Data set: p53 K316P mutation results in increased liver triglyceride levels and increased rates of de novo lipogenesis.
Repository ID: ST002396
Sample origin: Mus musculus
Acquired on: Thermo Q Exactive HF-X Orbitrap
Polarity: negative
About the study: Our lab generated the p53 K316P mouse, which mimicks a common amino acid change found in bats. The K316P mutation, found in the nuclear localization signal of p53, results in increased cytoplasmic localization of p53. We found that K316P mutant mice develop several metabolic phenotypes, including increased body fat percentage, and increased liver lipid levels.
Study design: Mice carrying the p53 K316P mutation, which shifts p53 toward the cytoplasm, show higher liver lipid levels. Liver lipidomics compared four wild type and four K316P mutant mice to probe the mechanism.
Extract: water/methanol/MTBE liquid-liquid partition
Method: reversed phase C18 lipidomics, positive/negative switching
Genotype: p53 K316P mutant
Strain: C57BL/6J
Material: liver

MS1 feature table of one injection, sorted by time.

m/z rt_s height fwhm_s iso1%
487.0203 442 1.4e5 22 -
864.5450 442 1.4e5 13 -
473.0045 442 1.3e5 28 -
323.0134 442 1.0e5 19 -
337.0096 442 9.1e4 14 -
1800.1202 444 3.0e5 29 -
1765.9482 444 1.7e5 11 -
859.4765 444 9.2e4 7 -
232.9841 444 9.1e4 14 -
457.0105 445 1.1e5 15 -
525.0178 446 1.4e5 55 -
392.9976 446 1.2e5 21 -
342.9997 446 1.1e5 33 -
909.4915 448 4.1e5 10 -
313.0480 449 1.9e5 68 -
806.5365 449 1.4e5 6 -
415.0194 449 1.2e5 13 -
376.9851 449 1.1e5 13 -
302.2059 451 1.8e5 17 -
305.0228 451 1.8e5 94 -
901.5477 451 1.5e5 13 -
451.0013 451 1.4e5 38 -
278.9869 451 1.3e5 7 -
405.0167 451 1.3e5 13 -
298.9935 451 1.2e5 31 -
351.0064 451 8.3e4 14 -
863.5267 452 3.7e5 14 -
365.0042 452 1.4e5 45 -
1666.9599 452 1.1e5 8 -
270.9816 452 7.5e4 13 -
790.5677 454 9.6e5 8 54
862.5868 454 2.9e5 14 -
1565.9610 454 2.8e5 170 -
1216.8300 454 1.7e5 16 -
235.9261 454 1.4e5 10 -
498.0425 454 1.4e5 15 -
833.5429 455 2.8e5 7 -
590.4469 455 2.2e5 24 -
440.9993 455 1.5e5 151 -
849.5303 455 1.4e5 8 -
310.1776 455 9.3e4 11 -
340.9837 455 9.2e4 8 -
916.4213 456 3.3e5 10 -
832.5395 456 3.2e5 13 -
864.5281 456 1.4e5 14 -
236.9955 456 1.4e5 20 -
373.0108 456 1.3e5 17 -
353.0042 456 1.3e5 17 -
473.0038 456 1.3e5 10 -
492.9912 456 1.2e5 22 -
326.9880 456 1.2e5 12 -
247.0000 456 1.1e5 13 -
267.1442 456 1.1e5 11 -
463.0016 456 1.0e5 19 -
347.0129 456 9.9e4 20 -
953.4772 458 4.0e5 10 -
902.4809 458 3.2e5 8 -
875.4622 458 3.2e5 11 -
1021.4646 458 2.2e5 8 -
907.3970 458 1.5e5 10 -
302.0308 458 1.2e5 14 -
280.9847 458 1.1e5 10 -
809.6389 459 2.6e5 7 -
579.3913 459 1.9e5 11 -
469.0291 459 1.4e5 9 -
782.6202 459 1.2e5 8 -
360.9907 459 1.2e5 19 -
336.9909 459 9.8e4 21 -
879.5036 461 2.9e5 9 72
793.6443 461 2.3e5 17 -
766.6225 461 2.3e5 9 -
847.5346 462 1.6e5 6 -
415.0012 462 1.0e5 16 -
542.2918 464 5.2e5 9 36
242.9864 464 1.5e5 56 -
1265.9806 464 1.4e5 29 -
523.0013 464 1.3e5 13 -
786.5094 464 1.2e5 9 -
350.1258 464 1.1e5 22 -
454.0364 464 1.0e5 6 -
471.0074 465 1.4e5 24 -
332.9977 465 1.3e5 17 -
602.4471 467 8.6e5 12 47
778.5043 467 6.3e5 9 66
866.5565 467 3.2e5 12 51
782.5358 467 1.7e5 10 -
348.9913 467 9.6e4 12 -
842.5564 468 3.6e5 10 55
862.6273 468 2.9e5 9 34
901.5467 468 1.4e5 9 -
318.9820 468 1.3e5 13 -
358.9945 468 1.2e5 38 -
519.0264 468 1.1e5 10 -
262.9945 468 1.1e5 7 -
257.0043 468 1.0e5 12 -
384.9909 468 9.9e4 16 -
459.0263 468 9.5e4 6 -
743.4884 469 1.1e6 10 50
560.4362 469 6.6e5 9 40
232.9840 469 1.3e5 15 -
204.9891 469 1.2e5 20 -
329.0038 469 1.0e5 10 -
368.9976 469 9.5e4 15 -
346.9941 469 8.8e4 12 -
861.4906 471 3.3e5 10 46
935.5079 471 2.9e5 9 -
397.0103 471 1.2e5 18 -
418.9944 471 1.2e5 13 -
281.0026 471 1.0e5 21 -
312.9911 471 9.7e4 10 -
896.5463 472 6.0e5 9 72
820.5668 472 1.3e5 12 -
1185.8349 472 1.0e5 15 -
379.0008 474 1.4e5 36 -
485.0043 474 1.3e5 20 -
868.5691 475 1.6e5 27 -
1216.8300 475 1.4e5 14 -
507.0078 475 1.0e5 17 -
1466.9709 477 1.2e5 7 -
396.9910 477 1.2e5 14 -
467.0137 477 1.1e5 13 -
385.0103 477 1.0e5 27 -
354.9999 478 1.4e5 37 -
786.5090 478 1.2e5 8 -
322.9931 478 1.1e5 14 -
443.0132 478 9.0e4 10 -
645.5110 479 4.7e5 8 52
818.5550 479 2.3e5 23 59
827.4620 479 1.9e5 7 -
381.2321 479 1.7e5 16 -
455.0139 479 1.4e5 27 -
300.9913 479 1.3e5 30 -
425.2586 479 1.3e5 18 -
523.0008 479 1.0e5 10 -
235.9261 479 8.6e4 7 -
454.0362 479 8.3e4 8 -
837.4897 481 5.8e5 8 47
862.6079 481 3.6e5 9 -
473.0037 481 1.5e5 17 -
456.9919 481 1.1e5 14 -
715.0367 481 9.5e4 8 -
629.0390 482 2.4e5 27 -
846.5860 482 2.3e5 6 -
754.5036 482 1.5e5 7 -
776.5004 484 3.2e5 6 -
804.5207 484 2.5e5 11 -
373.0105 484 1.6e5 18 -
944.4661 484 1.5e5 10 -
350.9884 484 1.2e5 37 -
341.1093 484 1.2e5 11 -
356.9976 484 1.2e5 47 -
442.0192 484 1.1e5 8 -
331.0001 484 1.1e5 11 -
320.9974 484 1.1e5 24 -
334.9944 484 1.1e5 16 -
876.4806 485 5.6e5 7 -
806.5345 485 1.7e5 17 -
881.5199 485 1.3e5 9 -
812.5259 487 1.1e6 13 46
808.4931 487 3.9e5 8 -
940.5340 487 2.8e5 10 62
736.4934 487 1.6e5 6 -
358.9943 487 1.4e5 23 -
298.9932 487 1.2e5 28 -
338.9878 487 9.5e4 13 -
616.4625 488 7.2e5 10 30
446.3767 488 6.7e5 8 28
901.5453 488 3.0e5 11 37
797.5229 488 2.9e5 16 -
844.5703 488 2.0e5 16 73
430.9946 488 1.6e5 24 -
331.0217 488 1.5e5 118 -
440.9994 488 1.3e5 24 -
268.9855 488 1.3e5 11 -
316.9839 488 1.2e5 71 -
284.9965 488 1.1e5 17 -
905.5196 489 2.4e5 7 59
492.9910 489 1.5e5 27 -
870.5844 491 1.7e5 10 -
454.0362 491 1.6e5 17 -
863.6139 491 1.6e5 14 -
368.9978 491 1.1e5 8 -
762.5091 492 1.1e6 8 -
522.3934 492 2.5e5 8 -
909.0362 493 1.6e5 17 -
248.9958 493 1.4e5 23 -
758.4775 495 5.4e5 11 56
863.5375 495 5.4e5 28 51
842.5566 495 5.3e5 10 -
862.5412 495 5.2e5 9 -
218.7468 495 3.9e5 10 -
794.5063 495 2.5e5 8 -
391.0009 495 1.6e5 93 -
296.9968 495 1.4e5 14 -
423.0075 495 1.4e5 31 -
250.9944 495 9.8e4 13 -
918.4376 496 3.4e5 7 71
370.9945 496 1.4e5 53 -
499.0203 496 1.4e5 10 -
428.9973 496 1.0e5 21 -
877.4790 498 2.9e5 9 -
575.4551 499 1.1e6 17 -
852.4816 499 8.3e5 12 66
955.4940 499 4.9e5 9 -
904.4956 499 3.0e5 9 -
920.4693 499 2.9e5 9 -
930.4238 499 1.8e5 9 -
380.9971 499 1.1e5 42 -
838.5158 501 4.2e5 6 -
743.4671 501 2.8e5 6 -
350.9884 501 2.5e5 16 -
493.0111 501 1.5e5 16 -
326.1881 501 1.5e5 10 -
406.9950 501 1.1e5 14 -
782.5353 502 4.5e5 13 37
984.5210 502 4.4e5 7 -
218.7422 502 3.9e5 12 -
865.5381 502 2.8e5 7 -
871.5485 502 2.6e5 9 -
435.0237 502 1.8e5 79 -
308.9975 502 1.3e5 26 -
304.9837 504 1.9e5 18 -
332.9976 504 1.5e5 26 -
373.0105 505 1.3e5 14 -
772.5150 506 5.8e5 8 -
712.4940 506 3.5e5 6 -
717.4731 506 2.5e5 10 -
787.5022 508 1.8e5 13 -
834.5094 509 6.8e5 7 30
890.5220 509 5.6e5 8 -
652.4573 509 5.3e5 7 -
592.4357 509 3.9e5 8 -
302.2191 509 2.5e5 21 -
497.0962 509 2.1e5 23 -
473.2827 509 1.5e5 14 -
966.5497 511 1.2e6 8 54
892.5332 511 1.0e6 8 57
792.5834 511 8.8e5 8 53
888.5332 511 4.9e5 6 -
780.5210 511 4.8e5 8 -
604.4627 511 3.4e5 6 -
915.5525 511 2.8e5 6 -
452.0370 511 2.2e5 77 -
415.0012 511 1.6e5 20 -
341.0039 511 1.4e5 51 -
1678.1069 512 9.9e5 8 94
814.5177 512 8.7e5 7 30
302.2066 512 3.0e5 17 -
299.0685 512 3.0e5 32 -
1670.0737 512 2.9e5 14 -
1626.0779 512 2.2e5 8 -
254.9864 512 1.8e5 54 -
1703.1135 513 9.0e5 7 -
813.5182 513 8.2e5 11 -
924.5774 513 7.8e5 7 -
1604.0858 513 6.9e5 7 77
413.0041 513 1.8e5 20 -
1720.0826 515 5.7e5 10 133
984.5216 516 8.1e5 8 47
1564.0380 516 5.9e5 7 147
836.5460 516 5.1e5 12 62
1788.0662 516 5.0e5 7 -
780.4833 516 4.2e5 11 -
869.5201 516 3.6e5 8 -
1052.5095 516 3.0e5 6 -
710.4775 518 6.1e5 18 -
840.5113 519 4.7e5 10 -
778.5041 519 2.7e5 7 -
313.0480 519 1.7e5 10 -
769.5040 520 7.2e5 11 61
1678.1104 522 7.4e5 10 108
871.5500 522 4.8e5 5 -
870.4379 522 3.8e5 5 -
1370.7801 523 8.6e5 7 72
1010.5365 523 8.5e5 10 44
1601.0765 523 7.5e5 5 115
932.5135 523 4.3e5 15 -
630.4787 523 3.4e5 10 -
1644.0719 523 2.3e5 10 -
864.5338 524 1.2e6 8 59
719.5347 524 1.0e6 6 33
659.5139 524 8.8e5 6 -
1772.1095 524 8.3e5 6 114
891.5521 524 7.3e5 8 -
1640.0699 524 6.7e5 6 100
1696.0842 524 4.6e5 22 -
1628.0927 526 1.2e6 12 -
901.5434 526 1.1e6 7 -
1711.0785 526 4.6e5 6 -
1659.0444 527 7.6e5 7 -
812.5475 527 5.9e5 10 76
1568.0571 527 5.3e5 5 -
688.4934 527 4.8e5 8 -
1201.8384 527 2.9e5 45 -
327.2329 527 2.8e5 9 -
1522.9974 528 9.5e5 5 44
906.4229 528 7.1e5 7 -
896.4690 528 5.3e5 10 -
1722.0962 528 4.8e5 15 97
266.9866 528 2.5e5 28 -
242.9863 528 2.4e5 8 -
1608.0215 530 8.1e5 5 72
1579.0768 530 4.9e5 10 -
1490.0250 530 4.7e5 7 95
1457.0637 530 3.4e5 5 -
540.0896 530 3.2e5 55 -
1629.0947 531 1.0e6 11 -
1151.7075 531 7.7e5 7 77
824.9899 531 4.8e5 7 -
818.5571 531 4.2e5 12 -
682.0421 531 3.2e5 22 -
1433.0591 533 4.4e5 5 -
960.5218 533 2.8e5 5 -
793.5045 534 1.0e6 7 58
840.5580 535 1.0e6 6 -
854.4975 535 1.0e6 8 -
1566.0547 535 1.0e6 26 82
1554.0744 535 7.8e5 8 97
299.0685 535 2.8e5 6 -
1588.0551 537 9.0e5 8 -
873.5663 537 6.4e5 5 -
624.5221 538 5.8e5 7 -
925.5064 539 1.2e6 8 -
840.5317 539 8.1e5 6 -
1674.0933 541 1.2e6 12 75
1725.1113 541 8.7e5 5 -
1742.0653 541 8.3e5 9 -
1562.0426 541 7.6e5 9 -
710.4775 541 7.1e5 5 -
309.1741 541 6.9e5 25 -
1637.0641 542 1.1e6 8 113
951.5208 543 1.1e6 5 -
868.5333 545 1.3e6 16 52
303.2328 545 7.4e5 9 -
821.5343 546 1.2e6 11 -
1589.0616 547 9.3e5 17 89
1666.0918 549 1.3e6 14 -
1650.0983 549 6.2e5 7 90
843.5524 550 1.2e6 7 -
291.9873 550 4.5e5 13 -
686.4769 551 1.0e6 11 -
499.0389 551 5.3e5 85 -
927.5224 551 4.9e5 6 -
279.2328 553 9.0e5 20 -
879.5867 553 6.8e5 5 -
677.9808 553 6.2e5 9 -
1526.0212 554 1.0e6 5 -
1468.0386 554 8.9e5 5 -
902.5917 554 8.2e5 12 -
866.0764 554 6.8e5 13 -
1587.0480 554 6.5e5 7 -
721.4834 555 1.0e6 11 -
1530.0569 555 9.3e5 7 93
669.4524 555 5.5e5 7 -
353.2004 555 3.7e5 8 -
780.4810 556 1.2e6 7 -
862.6177 556 4.2e5 9 -
1667.1033 562 1.2e6 4 -
835.5342 570 1.2e6 8 -
1556.0678 570 1.1e6 6 -
836.5828 570 1.0e6 5 -
778.5401 570 1.0e6 8 -
719.4659 571 8.7e5 16 -
421.2268 571 6.9e5 5 -
851.5648 599 1.2e6 20 -
1664.1792 601 1.2e6 5 -
283.2643 601 1.1e6 10 -
799.5511 604 8.9e5 5 -
293.1791 605 1.3e6 11 -
311.1687 606 8.9e5 18 -
701.5615 608 1.1e6 5 -
1183.8283 608 9.0e5 17 -
325.1844 608 8.7e5 18 -
848.5450 608 7.5e5 15 -
672.4698 609 9.4e5 17 -
825.5655 610 1.1e6 9 -
1572.1012 610 9.0e5 6 112
257.0213 611 1.1e6 28 -
1661.1576 611 9.1e5 5 -
327.2325 611 8.4e5 5 -
453.0330 611 7.9e5 18 -
864.6137 611 7.9e5 9 -
1670.1335 611 7.0e5 8 -
895.5829 613 1.3e6 9 -
699.4972 613 8.9e5 13 62
508.3408 613 7.9e5 8 -
849.5494 613 5.1e5 13 -
1668.1211 614 8.0e5 6 -
541.0857 615 1.1e6 38 -
761.5352 616 1.3e6 7 -
820.5127 616 1.2e6 5 -
1464.0419 616 1.2e6 5 101
436.2834 616 9.9e5 7 -
824.5462 616 9.3e5 8 -
722.8614 616 8.3e5 5 -
1516.0726 616 7.2e5 7 -
702.5096 616 6.9e5 8 -
1505.0681 616 5.1e5 6 -
867.5964 618 4.4e5 7 -
754.5759 619 1.2e6 5 -
